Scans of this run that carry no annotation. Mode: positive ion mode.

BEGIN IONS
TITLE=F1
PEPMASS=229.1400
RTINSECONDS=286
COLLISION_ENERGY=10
63.0723 13
86.1205 12
152.8778 11
171.8546 12
173.0814 12
229.1397 100
END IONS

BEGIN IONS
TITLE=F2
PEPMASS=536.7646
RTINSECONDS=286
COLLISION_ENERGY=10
76.9940 3
109.0647 13
116.9994 4
144.0897 4
145.0997 3
173.1333 5
182.1535 3
251.1746 4
311.1823 5
333.9132 3
378.3155 4
413.7213 5
415.3691 5
446.7628 3
456.9223 5
457.1967 10
470.7407 4
479.1366 9
502.4980 11
527.7590 42
527.7817 7
528.2675 5
528.3088 5
529.7626 6
536.7656 100
END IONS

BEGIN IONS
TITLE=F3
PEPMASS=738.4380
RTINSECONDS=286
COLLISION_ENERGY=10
145.0993 21
188.2053 5
195.1202 6
248.9903 4
256.2162 5
274.2247 10
277.0942 5
331.1086 4
372.9693 6
430.9276 5
528.1584 4
654.4007 4
662.0372 4
708.9070 5
738.4370 100
END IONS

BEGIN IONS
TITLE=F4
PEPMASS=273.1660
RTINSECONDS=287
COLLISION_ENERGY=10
77.9683 7
109.0291 11
117.9498 7
172.8603 16
174.9034 10
201.0856 6
232.8368 7
268.1178 13
273.1671 100
END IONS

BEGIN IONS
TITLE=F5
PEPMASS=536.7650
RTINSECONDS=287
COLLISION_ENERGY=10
73.0722 10
76.0108 6
162.1249 17
167.0276 10
185.1280 10
228.0271 6
390.8140 16
432.1670 8
432.3451 22
476.0060 6
479.9315 10
518.7557 12
527.7653 54
528.2592 37
528.7559 15
536.7661 100
END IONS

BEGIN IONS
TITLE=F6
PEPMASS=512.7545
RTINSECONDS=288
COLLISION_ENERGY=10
123.0790 3
246.9514 3
255.2398 3
271.1681 6
331.0822 7
331.0882 6
356.9717 5
367.2081 4
380.0281 3
425.7534 5
432.4782 3
442.1968 7
442.6939 12
475.4370 10
488.7758 12
491.9102 4
512.7539 100
END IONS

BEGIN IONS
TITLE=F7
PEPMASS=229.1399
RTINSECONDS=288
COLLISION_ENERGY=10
70.9967 16
182.9719 45
190.9306 45
229.1421 100
END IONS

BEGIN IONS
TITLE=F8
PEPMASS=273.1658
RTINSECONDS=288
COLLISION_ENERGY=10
79.0157 17
113.1219 15
146.0117 15
169.0626 18
182.0904 15
186.1393 14
213.8900 18
217.8618 15
224.0290 38
273.1669 100
END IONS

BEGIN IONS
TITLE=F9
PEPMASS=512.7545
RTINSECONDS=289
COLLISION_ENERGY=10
53.9023 12
97.0265 21
133.0716 13
181.1991 14
189.0004 13
220.1972 12
348.0858 14
376.8185 12
411.9089 14
442.1997 13
498.8242 38
512.7522 100
END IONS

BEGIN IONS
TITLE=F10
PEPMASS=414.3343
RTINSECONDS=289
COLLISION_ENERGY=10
120.9112 5
154.0880 8
161.1309 18
185.1327 6
230.1992 9
245.1873 13
256.2120 14
257.2269 6
260.7094 7
273.2185 20
351.2945 6
357.1856 12
357.7593 8
378.8960 7
398.3130 8
404.8234 6
414.3404 100
END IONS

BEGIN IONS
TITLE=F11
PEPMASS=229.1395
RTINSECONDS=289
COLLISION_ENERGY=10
63.0137 100
87.0430 98
88.0634 13
113.9655 21
114.9852 14
122.8317 13
145.0814 13
149.0834 32
214.1778 25
226.9446 20
END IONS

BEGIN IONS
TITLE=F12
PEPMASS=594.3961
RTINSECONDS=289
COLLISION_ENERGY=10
132.0213 2
140.1044 5
147.1153 7
148.0419 2
162.1281 2
162.1420 3
185.1311 7
189.1636 4
268.7765 2
363.8972 4
394.8034 2
418.9770 2
462.9848 1
494.0971 2
498.3265 2
511.3189 2
524.3270 3
533.2532 3
534.3111 2
546.3682 3
558.3733 2
576.3644 2
576.3840 10
577.3828 8
578.3789 4
582.6748 2
591.2214 2
594.3984 100
END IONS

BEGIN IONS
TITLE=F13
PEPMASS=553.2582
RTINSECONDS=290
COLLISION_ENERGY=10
109.8519 8
189.9873 9
203.0209 8
300.6769 9
341.7773 9
376.8143 8
393.1478 11
398.3206 8
421.8983 12
454.2495 9
461.1923 14
513.0716 9
520.0176 8
523.2380 49
523.2529 51
553.2599 100
END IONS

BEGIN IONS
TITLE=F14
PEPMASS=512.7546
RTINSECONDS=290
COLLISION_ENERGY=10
86.9887 30
98.9008 32
186.9377 28
207.1162 52
208.0967 46
219.9819 50
272.7665 28
274.2322 32
278.0634 32
278.9941 30
311.3857 38
316.0533 42
357.2509 28
388.0389 28
399.1665 32
407.7849 30
409.0686 30
431.3722 32
486.1397 28
493.8877 38
495.7279 50
512.7581 100
END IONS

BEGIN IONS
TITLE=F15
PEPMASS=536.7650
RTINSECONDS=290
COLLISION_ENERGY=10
138.1256 8
176.1498 2
189.0968 2
212.9763 2
276.0808 8
305.0431 3
310.0984 2
311.8494 2
330.8820 3
360.7212 7
401.7684 8
404.9482 10
408.9129 3
414.9108 3
443.9180 4
449.4100 3
457.8346 3
459.1347 6
479.1405 9
488.3166 10
492.6523 6
506.9276 2
509.1463 4
510.1382 3
519.7690 7
526.7463 3
527.7452 15
527.7572 27
528.2722 7
528.7626 11
528.7762 7
536.7642 100
END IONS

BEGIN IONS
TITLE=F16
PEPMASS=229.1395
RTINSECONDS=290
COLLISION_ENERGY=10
82.8700 41
111.9164 27
115.0836 27
165.0063 27
183.0079 41
190.9258 34
229.1401 100
END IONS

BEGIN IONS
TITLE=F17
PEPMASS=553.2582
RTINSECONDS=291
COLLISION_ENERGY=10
104.9328 79
116.9952 74
158.1044 99
174.0633 89
245.0676 84
304.7606 79
337.1649 84
432.3481 100
490.0111 79
503.8913 74
538.5715 79
END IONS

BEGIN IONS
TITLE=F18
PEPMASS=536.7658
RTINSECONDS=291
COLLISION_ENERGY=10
72.9181 2
130.9559 2
155.0797 2
159.1172 3
206.1907 3
219.8919 2
267.1324 2
281.0510 6
297.2082 3
329.8697 6
346.6928 7
348.0595 2
358.0378 2
374.1633 3
408.3262 2
443.9835 4
450.6877 2
457.2084 7
457.7074 6
474.1061 2
478.5492 3
488.6628 7
519.2589 7
527.2606 6
528.2687 7
528.7654 16
536.7667 100
END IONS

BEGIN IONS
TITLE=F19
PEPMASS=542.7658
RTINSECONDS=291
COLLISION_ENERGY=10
50.9156 8
106.0543 9
142.1569 8
162.1281 8
170.9661 16
288.8867 8
291.9271 9
326.1187 17
385.0527 13
388.2873 8
395.2922 13
414.3287 11
416.3996 8
418.0698 66
425.4279 11
429.0605 8
439.8290 8
439.8980 27
448.9597 8
485.9591 11
514.2535 8
523.1353 8
534.2582 12
536.6094 9
542.7657 100
END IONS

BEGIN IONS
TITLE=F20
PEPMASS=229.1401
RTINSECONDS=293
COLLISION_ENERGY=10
55.1870 29
58.4802 29
61.1704 31
66.4045 31
104.7798 29
115.6696 31
117.4686 30
132.6085 63
172.8601 43
185.5905 31
186.0900 100
229.1387 75
END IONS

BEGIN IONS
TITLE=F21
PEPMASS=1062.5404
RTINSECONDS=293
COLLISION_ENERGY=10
127.1497 35
145.0484 63
301.8246 35
424.3238 100
499.4172 33
602.3076 35
615.1465 33
628.0597 35
693.0548 35
737.4045 47
752.7546 40
924.8853 33
929.1240 33
1010.4867 47
1025.8842 37
1034.0728 56
END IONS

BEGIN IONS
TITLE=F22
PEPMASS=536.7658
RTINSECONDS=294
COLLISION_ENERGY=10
69.0319 11
74.9987 11
139.0747 10
223.1515 17
253.1907 15
271.2081 10
272.2054 10
281.0486 14
314.0090 12
349.3959 10
379.0339 10
387.2814 10
389.2704 10
396.3231 33
396.7929 16
398.3589 14
402.1846 19
408.7147 19
415.3290 16
439.8229 14
456.1750 25
475.9928 10
498.2531 10
503.2608 10
506.4060 11
527.2493 19
536.7628 100
END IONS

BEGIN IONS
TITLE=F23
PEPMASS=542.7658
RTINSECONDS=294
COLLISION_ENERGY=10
72.0372 20
116.9267 21
125.0723 21
141.9621 44
157.9645 32
253.1974 75
255.2012 49
262.0367 45
281.2245 27
287.9981 41
290.9998 37
295.8606 30
302.0046 25
307.0056 44
314.0378 38
317.0953 100
322.2922 49
338.6853 20
359.1682 68
365.0663 31
365.0751 17
396.7091 27
414.3260 92
414.3360 25
415.3299 56
436.9025 23
436.9349 21
508.9187 21
527.1552 24
542.7678 83
END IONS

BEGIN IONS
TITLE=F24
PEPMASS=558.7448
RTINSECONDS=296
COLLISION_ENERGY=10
95.0828 12
124.0458 11
145.1067 11
151.1098 8
168.9570 13
201.0049 10
203.0041 17
203.9670 14
206.9994 8
210.9945 18
253.1916 13
315.2377 8
327.6699 19
388.6823 10
397.3254 9
409.3073 12
414.3371 8
416.3442 22
429.1055 10
470.2219 36
470.7264 42
481.6902 12
528.2525 33
528.2685 26
528.7282 11
529.3489 12
535.7454 94
536.2471 54
536.2570 27
536.7401 49
536.7527 85
537.2488 100
537.7487 61
540.0787 9
558.7398 31
558.7479 12
END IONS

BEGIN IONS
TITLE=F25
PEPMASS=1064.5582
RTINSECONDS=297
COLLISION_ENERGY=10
59.9124 2
194.1038 2
204.8027 1
317.9512 2
414.3276 2
416.3476 7
417.3510 2
418.3566 3
568.7372 2
629.2707 1
658.3814 1
694.5802 5
750.9167 2
752.6417 2
812.2437 1
820.1716 3
837.2970 2
854.3059 1
865.1996 2
878.0837 2
920.9683 2
955.8598 2
973.5485 2
976.1152 2
1034.5225 3
1035.2794 3
1035.5516 4
1035.5660 1
1036.5476 7
1036.5713 3
1036.8859 2
1057.5359 3
1057.5575 3
1064.5581 100
END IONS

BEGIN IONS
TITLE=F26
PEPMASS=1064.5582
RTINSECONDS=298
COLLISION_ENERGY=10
90.9608 6
116.0766 7
334.1974 6
349.1791 6
353.9244 6
416.3457 17
432.7593 6
436.2205 6
501.5782 5
509.1020 6
526.1577 6
578.3961 14
579.4122 8
723.3186 8
791.2054 8
860.5582 6
927.8453 5
966.5040 19
971.3860 15
1034.5438 7
1034.5551 15
1035.5455 17
1046.5365 7
1064.5607 100
END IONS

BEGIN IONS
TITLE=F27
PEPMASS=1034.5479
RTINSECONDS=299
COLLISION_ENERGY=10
416.3486 2
1034.5482 100
END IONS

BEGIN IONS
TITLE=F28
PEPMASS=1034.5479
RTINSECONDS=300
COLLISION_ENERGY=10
416.3494 1
1034.5482 100
END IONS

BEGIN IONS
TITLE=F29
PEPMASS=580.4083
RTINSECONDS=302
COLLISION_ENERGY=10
84.0830 1
128.1152 2
161.1279 2
161.1335 4
162.1339 3
255.2099 5
256.2141 10
257.2118 3
274.2251 2
283.2379 1
411.1832 2
436.2733 1
437.2563 1
451.2732 1
452.6734 1
459.3604 2
524.4630 1
541.2888 1
557.7272 1
561.3948 14
562.3903 2
562.4051 3
563.3973 2
570.5845 2
580.4073 100
END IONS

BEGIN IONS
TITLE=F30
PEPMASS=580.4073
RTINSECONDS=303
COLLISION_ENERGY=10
93.0668 2
100.0450 2
146.1036 2
162.1349 4
164.1431 1
175.1462 1
187.1502 1
215.1759 2
218.2491 2
221.1613 1
253.1943 2
255.2085 7
255.8121 1
256.2083 3
256.2141 5
273.2168 5
274.2237 1
330.1968 3
336.2463 1
432.2489 1
461.9447 2
464.2668 2
471.2970 1
488.8446 1
501.0424 1
512.2711 2
512.9308 1
535.8527 2
536.4673 1
538.1464 3
561.3846 9
562.3956 2
573.1870 2
574.9969 1
576.9490 2
580.4096 100
END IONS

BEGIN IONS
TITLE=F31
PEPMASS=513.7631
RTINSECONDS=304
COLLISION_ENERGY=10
78.0101 1
124.1114 2
133.1025 2
147.1153 2
159.1114 5
176.9091 1
190.0927 2
213.1615 2
278.9967 3
281.9928 2
283.9911 4
334.1877 2
390.8290 1
409.0982 2
417.3520 2
418.2659 4
429.1857 3
430.2743 3
438.7322 5
442.1966 2
473.2675 2
496.2307 3
498.4580 2
504.7524 5
510.1497 2
513.7618 100
END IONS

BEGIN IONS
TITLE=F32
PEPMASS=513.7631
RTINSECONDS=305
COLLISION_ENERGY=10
51.9765 2
80.0921 2
121.8925 2
177.0537 4
395.4634 3
414.1151 2
427.7561 4
430.7234 2
439.7403 4
442.1958 6
448.2439 9
449.1259 2
479.1345 5
504.7549 7
505.2494 6
506.7869 3
513.7592 100
513.7703 39
END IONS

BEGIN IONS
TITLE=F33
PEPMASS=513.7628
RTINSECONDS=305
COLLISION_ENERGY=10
107.1170 3
125.9752 5
147.1143 12
181.0284 3
281.0886 8
318.9621 3
391.6689 4
393.1808 6
399.0135 3
421.8007 5
434.8342 8
441.1392 6
493.2090 5
498.5859 4
504.8701 3
506.3880 3
512.2026 6
513.7593 100
END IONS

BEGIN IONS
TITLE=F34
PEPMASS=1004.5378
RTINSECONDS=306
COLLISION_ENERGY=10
106.8981 2
122.1496 2
136.0768 2
197.1168 2
331.8885 3
383.6838 2
416.3408 8
501.2577 2
570.7246 6
574.5422 2
630.5295 2
651.2033 5
705.5282 4
714.9321 2
722.6963 4
735.1093 5
814.4565 2
819.9980 2
868.6570 9
874.1695 2
883.0703 3
890.8755 2
893.6359 4
957.9733 6
964.2839 5
988.0328 5
991.1522 2
991.6430 7
1004.5333 100
END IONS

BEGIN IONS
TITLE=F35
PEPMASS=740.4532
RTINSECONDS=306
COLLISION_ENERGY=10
70.0305 4
126.1281 5
132.9684 3
163.0600 5
197.1371 9
252.9683 3
256.2077 7
273.2230 5
289.1294 3
293.1227 3
361.2864 4
401.0146 3
415.3193 4
435.2692 22
436.2749 13
436.2877 3
579.3784 23
579.4021 7
580.3822 5
580.3911 12
581.3879 14
617.5901 5
631.5157 3
643.3999 4
658.7819 8
722.4548 8
740.4539 100
END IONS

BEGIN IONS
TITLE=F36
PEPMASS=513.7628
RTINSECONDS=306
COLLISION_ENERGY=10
107.1441 12
112.1115 40
129.1005 35
174.1294 13
181.1206 13
202.1397 20
312.9793 22
327.1953 15
351.0735 13
398.1035 25
442.1965 21
513.7670 100
END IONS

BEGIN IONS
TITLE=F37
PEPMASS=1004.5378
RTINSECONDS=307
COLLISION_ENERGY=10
78.9598 12
100.8818 12
105.0163 16
200.9414 14
201.0698 13
208.7876 12
350.2303 13
443.7950 12
489.9800 12
562.3187 21
628.1199 12
639.2524 52
666.2789 23
667.0981 20
679.3098 19
748.4224 13
777.2524 13
831.9000 19
882.5402 13
958.4189 12
1004.5302 100
END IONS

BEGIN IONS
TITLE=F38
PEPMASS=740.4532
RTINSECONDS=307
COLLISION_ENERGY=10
74.9891 6
76.0339 6
114.0147 5
134.1057 24
134.1209 8
147.1144 9
161.1364 16
175.1491 7
229.1956 12
255.8580 5
285.2595 6
341.1597 13
401.1794 5
406.0588 6
407.3604 6
435.2606 7
475.0768 8
494.5088 5
498.1457 5
527.5179 5
579.3768 7
579.4031 12
580.3690 8
583.2384 6
588.6015 16
601.5739 5
608.9171 6
618.3757 5
628.9145 5
643.3501 8
709.8117 7
723.4341 7
740.4537 100
END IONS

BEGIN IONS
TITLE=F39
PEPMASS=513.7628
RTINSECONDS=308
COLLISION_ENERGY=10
114.1409 2
176.8888 2
290.8088 2
301.1161 3
333.8383 2
339.1367 4
351.2077 2
386.8667 4
402.4915 3
434.7739 2
442.2010 4
458.8300 10
473.7609 4
474.9413 2
504.7609 3
513.7607 100
END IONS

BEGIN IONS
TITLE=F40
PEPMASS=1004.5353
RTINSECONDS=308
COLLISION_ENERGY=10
94.9614 3
255.1825 3
273.2172 5
317.1143 3
393.0354 14
428.9298 4
535.3867 3
547.6562 3
548.3930 3
583.9678 5
593.5721 4
619.1071 3
667.7509 3
729.0071 3
734.5538 3
737.3809 8
765.3939 4
777.7135 3
818.6921 3
881.1277 5
909.5672 3
915.6436 4
925.8295 4
934.9754 7
961.1833 13
968.5791 7
1004.5377 100
END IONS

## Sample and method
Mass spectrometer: Waters SYNAPT G2-S
